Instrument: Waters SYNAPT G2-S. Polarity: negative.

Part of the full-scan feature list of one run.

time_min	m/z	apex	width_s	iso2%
0.32	297.153	6.5e3	12	-
0.37	311.169	3.5e4	17	4
0.47	325.185	7.8e4	14	3
0.55	377.087	2.9e3	11	-
0.55	253.086	2.2e3	11	-
0.55	379.156	1.9e3	26	-
0.55	187.942	1.1e3	20	-
0.55	136.984	8.7e2	23	-
0.55	341.180	6.0e2	23	-
0.60	102.956	3.9e4	17	-
0.60	112.986	3.1e4	9	-
0.60	248.961	2.6e4	9	-
0.60	145.062	2.5e4	9	-
0.60	180.973	1.3e4	9	-
0.60	128.035	1.2e4	9	-
0.60	215.033	1.1e4	14	-
0.60	321.053	6.6e3	9	-
0.60	182.046	6.5e3	9	-
0.60	237.114	4.1e3	23	-
0.60	214.050	4.0e3	9	-
0.60	242.080	3.7e3	12	-
0.60	217.030	3.7e3	9	-
0.60	333.092	3.3e3	9	-
0.60	127.052	2.9e3	9	-
0.60	196.023	2.8e3	17	-
0.60	180.067	2.6e3	14	-
0.60	179.057	1.7e3	17	-
0.60	186.038	1.5e3	14	-
0.65	146.046	5.4e3	12	-
0.65	89.024	4.8e3	12	-
0.65	145.098	3.7e3	9	-
0.65	229.135	3.5e3	9	-
0.65	157.012	2.8e3	14	-
0.65	213.086	2.8e3	9	-
0.65	407.187	2.6e3	20	-
0.65	329.095	1.8e3	20	-
0.65	201.037	1.6e3	20	-
0.65	186.932	1.5e3	9	-
0.65	281.037	1.1e3	12	-
0.65	307.156	1.1e3	20	-
0.65	102.056	9.4e2	9	-
0.65	302.101	8.8e2	12	-
0.65	251.097	8.6e2	20	-
0.65	209.080	6.4e2	29	-
0.65	114.989	6.1e2	23	-
0.70	465.307	8.3e3	15	-
0.70	154.063	5.7e3	15	-
0.70	134.865	5.5e3	23	-
0.70	132.868	4.8e3	23	-
0.70	713.475	3.1e3	29	30
0.70	939.645	2.8e3	20	34
0.70	540.055	2.8e3	12	-
0.70	136.863	2.0e3	23	-
0.70	171.007	1.7e3	18	-
0.70	96.970	1.3e3	12	-
0.70	346.056	1.2e3	15	-
0.70	565.049	8.5e2	15	-
0.75	664.118	9.2e2	15	-
0.81	221.155	7.6e2	9	-
0.81	57.976	6.2e2	38	-
0.86	297.153	6.0e3	12	-
0.86	224.803	6.7e2	32	-
0.91	311.169	3.4e4	14	3
0.91	309.174	3.5e3	14	-
0.91	579.028	7.4e2	44	-
0.91	379.158	7.3e2	29	-
0.96	421.227	3.3e3	14	-
0.96	626.265	2.6e3	38	10
0.96	353.201	1.9e3	14	-
1.04	325.185	9.7e4	14	3
1.04	578.259	2.1e3	11	-
1.09	683.270	1.0e3	41	20
1.14	339.201	8.8e4	12	-
1.14	337.206	1.7e3	12	-
1.14	727.419	1.4e3	15	-
1.24	381.234	7.0e2	18	-
1.29	473.284	3.4e3	9	-
1.29	709.409	9.3e2	12	-
1.29	180.878	7.3e2	29	-
1.34	540.332	2.0e4	12	-
1.34	480.311	1.3e4	12	-
1.34	711.424	2.2e3	12	-
1.34	435.251	1.2e3	12	-
1.34	501.315	8.0e2	41	-
1.34	740.494	6.7e2	29	-
1.39	178.881	1.2e3	29	-
1.39	837.481	8.0e2	24	-
1.62	695.167	3.6e5	9	-
1.62	134.815	6.7e2	122	-
1.67	693.151	5.8e4	9	-
1.67	130.917	1.4e3	929	-
1.72	715.203	6.4e2	53	-
1.77	61.965	8.6e2	742	-
1.82	511.067	3.7e3	23	-
1.87	568.149	5.2e3	9	-
1.87	513.082	3.7e3	15	-
1.92	480.129	1.5e4	14	-
2.05	178.813	1.7e3	318	-
2.20	333.131	1.8e4	12	2
2.63	736.202	7.2e2	244	-
